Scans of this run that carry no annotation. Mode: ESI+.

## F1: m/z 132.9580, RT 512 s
87.103:136 88.057:59 89.001:999 90.052:39 91.100:32 97.019:28 101.029:398 105.107:167

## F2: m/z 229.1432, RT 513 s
88.095:21 111.092:63 129.051:348 141.107:48 147.090:424 183.129:23 187.224:24 193.104:108 197.085:42 199.033:33 201.114:24 211.119:999

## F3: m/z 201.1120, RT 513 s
101.121:41 111.093:267 129.039:930 147.104:84 155.047:112 157.003:46 169.015:83 170.950:69 173.111:48 183.116:999

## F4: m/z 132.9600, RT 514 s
86.094:123 87.066:158 88.081:75 88.986:999 90.049:34 91.071:28 97.096:46 101.026:348 105.094:198 115.093:59

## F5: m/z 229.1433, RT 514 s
101.102:27 111.116:64 129.058:340 141.050:40 147.067:395 193.108:129 197.044:36 199.024:29 211.132:999

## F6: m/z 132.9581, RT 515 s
87.042:162 88.008:70 88.945:999 89.997:28 97.040:44 101.037:427 105.072:165 115.091:49

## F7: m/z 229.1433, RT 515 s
101.104:29 111.059:65 129.081:333 141.115:40 147.045:410 193.158:119 197.014:32 198.995:29 211.089:999

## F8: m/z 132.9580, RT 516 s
87.043:149 88.037:88 89.001:999 90.003:33 97.128:37 101.047:390 105.042:202 115.035:53

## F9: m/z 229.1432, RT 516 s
111.045:75 129.068:354 141.089:39 147.044:378 183.086:21 193.097:130 197.069:31 198.986:24 211.118:999

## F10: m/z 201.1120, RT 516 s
111.085:280 129.059:889 147.051:55 153.067:21 154.988:75 157.008:44 165.078:26 168.979:63 170.998:38 173.067:35 183.086:999

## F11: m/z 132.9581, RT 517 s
87.065:135 88.085:82 89.001:999 91.127:41 97.064:29 101.054:443 105.071:180 115.053:48

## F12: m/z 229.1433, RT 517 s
83.108:39 111.144:62 129.095:350 141.078:42 147.073:436 185.032:24 193.116:123 197.032:32 198.978:26 211.141:999

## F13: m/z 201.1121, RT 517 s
101.141:38 111.108:254 129.076:892 147.073:62 155.039:83 157.021:35 165.108:24 169.035:61 171.075:54 173.094:34 183.131:999

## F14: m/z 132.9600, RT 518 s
88.015:63 89.008:999 90.066:24 101.023:434 105.109:175 115.031:56

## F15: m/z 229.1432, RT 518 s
101.131:26 111.111:64 129.084:343 141.164:35 147.072:430 187.179:25 193.113:98 197.105:44 199.052:24 201.154:21 211.134:999

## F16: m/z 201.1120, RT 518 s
111.108:267 129.084:889 147.129:64 153.153:22 155.079:73 157.119:28 165.118:34 169.052:69 170.936:46 173.167:31 183.126:999

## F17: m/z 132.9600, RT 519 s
87.082:131 88.086:56 89.000:999 90.097:33 101.054:385 105.127:155

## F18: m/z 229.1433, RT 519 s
83.103:51 111.067:72 129.078:367 141.090:47 147.072:429 187.133:25 193.106:115 197.122:28 211.142:999

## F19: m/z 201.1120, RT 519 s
101.056:46 111.095:303 129.076:956 147.110:56 153.106:22 155.029:72 157.000:32 169.051:74 171.013:40 173.079:26 183.084:999

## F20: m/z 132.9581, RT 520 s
87.059:135 88.993:999 90.075:22 97.123:22 101.023:423 105.092:163 115.154:61

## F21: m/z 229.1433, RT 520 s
101.102:27 111.048:76 116.150:21 129.101:371 141.122:47 147.073:466 187.108:22 193.086:116 197.051:35 211.112:999

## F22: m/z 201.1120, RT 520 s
101.118:40 111.091:264 129.069:898 147.076:63 155.064:58 157.107:30 165.175:27 169.030:65 170.976:31 173.086:31 183.135:999

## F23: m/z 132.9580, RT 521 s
87.056:121 88.039:66 88.998:999 90.028:26 91.114:22 97.131:33 101.041:498 105.081:160 115.068:43

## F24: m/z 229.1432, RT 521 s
83.101:43 111.066:60 129.083:335 141.084:44 147.035:403 185.153:20 193.115:127 197.028:46 211.105:999

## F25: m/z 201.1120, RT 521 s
101.107:35 111.085:279 129.096:956 147.070:65 154.985:64 156.999:33 165.098:27 169.035:75 171.016:34 173.085:30 183.094:999 186.155:26

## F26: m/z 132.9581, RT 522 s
88.055:67 88.973:999 90.061:33 97.082:23 101.019:444 105.101:160 115.088:45

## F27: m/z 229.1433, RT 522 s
83.108:49 101.094:26 111.112:70 116.151:23 129.079:342 141.177:42 147.068:384 182.983:22 187.186:21 193.133:133 197.135:34 199.056:21 211.108:999

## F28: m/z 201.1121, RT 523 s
101.125:31 111.085:269 129.075:901 147.099:77 153.085:21 155.054:60 157.030:46 169.093:53 171.029:33 173.063:36 183.103:999 184.035:33 186.132:35

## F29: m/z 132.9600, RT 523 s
87.122:141 88.972:999 90.037:29 97.084:35 101.061:470 105.080:183

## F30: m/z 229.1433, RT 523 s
101.124:30 111.077:64 116.106:22 129.063:343 141.118:44 147.062:400 183.186:30 185.040:27 187.112:21 193.136:110 197.071:47 211.105:999

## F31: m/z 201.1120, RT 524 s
101.115:37 111.109:257 129.099:931 147.092:65 155.044:50 157.027:30 165.126:21 169.150:65 171.049:31 173.116:35 183.127:999 184.059:33 186.143:32

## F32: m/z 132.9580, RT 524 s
88.117:52 89.012:999 90.028:36 97.066:35 101.046:406 105.127:133 115.092:59

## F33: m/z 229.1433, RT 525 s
71.080:23 83.104:49 101.108:27 111.066:67 129.032:339 141.097:40 147.064:400 183.173:35 193.106:95 197.067:36 211.077:999 211.960:21

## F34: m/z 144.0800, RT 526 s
70.025:27 73.090:29 85.029:21 86.077:23 88.001:52 98.079:543 100.078:102 100.975:189 102.022:88 111.027:49 112.054:999 112.995:85 116.097:271 117.067:581 118.074:47 126.093:373 127.082:408 128.086:42 129.024:21

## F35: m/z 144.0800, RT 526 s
56.082:36 79.033:21 98.123:480 99.113:204 101.116:156 103.107:44 115.139:106 127.074:999

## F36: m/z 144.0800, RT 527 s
74.087:33 84.059:174 86.101:29 101.121:172 102.103:89 112.047:202 112.980:40 114.145:48 115.146:55 116.149:137 117.145:501 118.112:102 127.123:999 128.115:20

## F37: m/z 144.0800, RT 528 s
99.136:334 100.069:35 101.056:205 104.015:22 112.137:509 117.155:931 118.111:187 127.117:999

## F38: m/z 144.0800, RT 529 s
85.110:24 99.100:384 101.091:146 109.089:42 116.040:51 117.124:717 127.077:999 141.000:43

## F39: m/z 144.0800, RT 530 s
84.065:94 98.132:186 113.139:50 116.136:108 117.134:266 126.114:105 127.047:999 128.061:75 130.115:42

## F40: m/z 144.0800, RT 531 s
81.109:20 98.129:133 99.095:177 101.011:124 112.065:325 115.010:48 116.141:40 117.126:639 125.992:130 127.115:999 128.058:73

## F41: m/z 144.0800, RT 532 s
101.077:193 113.070:21 116.126:94 117.136:132 126.141:106 127.069:999 128.141:37 130.102:100

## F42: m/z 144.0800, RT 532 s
99.129:346 101.050:32 115.095:22 117.083:63 127.020:999

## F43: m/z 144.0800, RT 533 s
84.115:69 85.036:32 98.079:72 99.018:306 100.001:27 101.000:57 112.051:150 117.140:24 126.072:96 127.023:999

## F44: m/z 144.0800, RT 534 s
100.088:33 101.080:109 111.141:31 112.146:224 117.151:52 126.112:111 127.019:999

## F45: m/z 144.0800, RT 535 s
84.047:171 88.047:61 98.121:210 100.064:39 100.971:89 102.104:42 109.103:27 112.069:317 114.989:31 116.150:78 117.093:47 126.062:178 127.033:999

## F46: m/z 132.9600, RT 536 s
87.060:154 88.080:66 88.976:999 90.009:46 91.083:22 101.047:508 105.113:178 115.130:52 119.022:27

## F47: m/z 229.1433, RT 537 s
111.111:67 129.081:365 141.132:44 147.064:433 183.128:140 185.018:33 193.080:151 197.024:64 201.202:29 211.140:999

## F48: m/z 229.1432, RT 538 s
101.128:34 111.107:70 129.060:329 141.128:45 147.068:449 183.104:100 185.047:22 193.133:125 197.130:48 201.158:30 211.164:999 211.816:40

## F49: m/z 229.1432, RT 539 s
83.105:46 101.127:24 111.092:68 129.065:362 141.090:41 147.067:415 183.068:84 185.029:27 193.096:124 197.042:52 201.072:30 211.124:999

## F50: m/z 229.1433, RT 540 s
83.090:58 88.109:25 101.114:27 111.053:74 129.041:371 141.069:52 147.054:450 183.026:75 185.032:35 186.054:23 187.132:24 193.059:146 197.027:54 201.063:26 211.115:999 212.028:22

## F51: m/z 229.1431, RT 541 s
101.055:26 111.088:64 129.089:363 141.181:42 147.064:416 183.054:61 185.091:25 187.180:21 193.091:119 197.047:60 201.098:30 211.162:999

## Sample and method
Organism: Homo sapiens
Instrument: LTQ Orbitrap Velos (Thermo Scientific)
Material: maternal plasma
Dataset: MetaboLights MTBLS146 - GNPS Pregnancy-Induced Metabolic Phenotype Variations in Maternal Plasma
